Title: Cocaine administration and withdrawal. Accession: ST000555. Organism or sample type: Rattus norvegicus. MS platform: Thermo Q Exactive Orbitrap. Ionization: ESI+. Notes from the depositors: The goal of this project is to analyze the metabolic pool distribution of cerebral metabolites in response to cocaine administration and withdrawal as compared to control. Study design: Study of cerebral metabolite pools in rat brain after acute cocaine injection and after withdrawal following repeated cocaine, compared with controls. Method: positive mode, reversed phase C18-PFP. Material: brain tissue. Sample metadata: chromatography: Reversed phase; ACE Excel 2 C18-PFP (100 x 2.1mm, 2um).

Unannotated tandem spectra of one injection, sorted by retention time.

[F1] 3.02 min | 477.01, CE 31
245.10;5.1%
259.48;4.2%
268.28;10.8%
282.14;3.4%
319.38;3.0%
323.57;3.5%
328.76;4.7%
332.35;8.1%
337.48;18.7%
338.33;8.2%
346.27;64.0%
416.17;10.0%
423.28;100.0%
424.37;3.5%
426.70;3.0%
450.78;13.0%
455.29;3.9%
466.41;8.9%

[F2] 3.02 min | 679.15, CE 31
235.15;61.4%
263.13;39.6%
449.01;10.3%
557.99;14.1%
563.97;100.0%
578.24;9.8%
599.96;9.0%
601.02;37.2%
604.97;9.4%
606.42;17.3%
607.13;13.4%
609.28;19.6%
613.82;48.9%
633.87;11.8%
655.93;14.7%
665.94;17.6%
668.61;26.5%
669.68;12.0%

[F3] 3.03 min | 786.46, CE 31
563.12;19.3%
674.22;18.1%
691.34;29.9%
699.65;19.1%
704.90;61.5%
705.54;25.4%
720.71;32.0%
728.87;21.3%
732.07;29.6%
737.42;31.9%
738.09;51.3%
742.58;29.7%
748.20;46.6%
755.45;17.5%
756.24;17.7%
760.93;52.2%
761.72;100.0%
774.79;95.4%

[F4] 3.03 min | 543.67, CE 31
235.17;52.3%
263.04;62.5%
375.27;21.8%
423.38;100.0%
426.05;61.3%
434.89;32.2%
440.04;47.0%
448.63;40.7%
449.26;44.9%
455.18;37.6%
492.13;59.2%
504.10;65.1%
504.78;27.6%
506.26;41.6%
512.66;39.8%
513.51;18.9%
525.89;19.8%
533.01;25.7%

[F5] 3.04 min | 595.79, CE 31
217.09;11.9%
245.11;23.5%
416.27;4.8%
500.19;5.8%
518.31;4.7%
528.20;5.5%
534.99;25.8%
546.19;5.3%
557.44;5.4%
558.43;6.7%
562.61;13.3%
563.92;100.0%
568.70;53.3%
569.75;5.2%
581.73;7.9%
582.66;37.3%
586.21;21.1%
587.04;23.7%

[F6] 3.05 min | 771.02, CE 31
452.36;3.0%
599.97;3.9%
608.33;9.6%
609.31;3.2%
649.52;5.6%
683.98;3.3%
687.31;4.3%
693.07;13.4%
693.77;26.3%
699.15;5.5%
716.67;9.0%
717.43;18.4%
720.20;6.1%
720.86;5.4%
724.21;12.4%
726.49;100.0%
746.00;5.6%
759.13;2.6%

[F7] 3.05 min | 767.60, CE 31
511.91;14.5%
521.07;40.5%
556.50;14.0%
570.36;17.8%
571.02;14.8%
644.75;86.2%
663.72;23.7%
669.83;26.6%
674.52;24.3%
681.86;27.5%
687.48;30.1%
699.12;23.2%
728.09;33.4%
736.37;35.5%
737.10;22.0%
739.71;16.2%
755.43;100.0%
756.44;26.5%

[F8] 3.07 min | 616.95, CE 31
296.14;2.1%
304.84;100.0%
305.86;2.6%
354.44;4.7%
394.23;5.2%
395.34;5.3%
412.20;3.5%
453.25;4.7%
454.36;2.5%
511.35;4.8%
569.29;5.7%
587.11;7.3%
590.38;3.2%
591.46;5.3%
593.96;5.1%
608.41;64.9%
609.38;10.4%

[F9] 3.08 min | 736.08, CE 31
377.13;41.7%
431.22;19.6%
448.14;20.6%
459.19;11.3%
476.15;22.5%
530.27;12.3%
547.22;13.3%
562.89;11.6%
568.67;100.0%
605.47;29.3%
611.24;14.4%
660.27;16.8%
679.40;63.6%
682.56;37.0%
683.27;13.7%
711.54;28.6%
717.49;77.4%
722.86;15.8%

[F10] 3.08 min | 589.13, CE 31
214.08;3.5%
377.16;7.2%
426.79;8.2%
459.00;7.7%
476.12;13.7%
493.14;3.5%
495.50;7.5%
509.85;5.8%
532.61;3.8%
538.34;13.5%
547.09;14.8%
548.22;3.6%
555.29;6.5%
562.45;4.8%
568.71;100.0%
570.76;10.0%
578.36;6.0%
579.16;3.9%

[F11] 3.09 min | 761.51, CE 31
377.24;7.6%
478.12;16.9%
559.23;21.7%
560.14;11.2%
568.67;48.6%
577.21;16.9%
605.35;13.2%
606.03;6.2%
611.33;13.3%
630.25;7.3%
648.33;7.8%
660.21;7.0%
679.49;29.1%
706.81;8.8%
711.35;100.0%
717.29;26.0%
717.98;21.9%
748.43;13.3%

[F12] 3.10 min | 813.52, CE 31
600.04;4.7%
649.50;7.1%
684.09;4.1%
693.30;31.8%
693.99;13.6%
699.09;4.7%
716.77;7.8%
717.44;21.7%
720.21;4.5%
726.48;100.0%
759.06;5.1%
766.36;10.4%
767.04;8.9%
778.43;16.2%
779.43;6.8%
791.11;31.7%
791.93;24.3%
798.40;6.9%
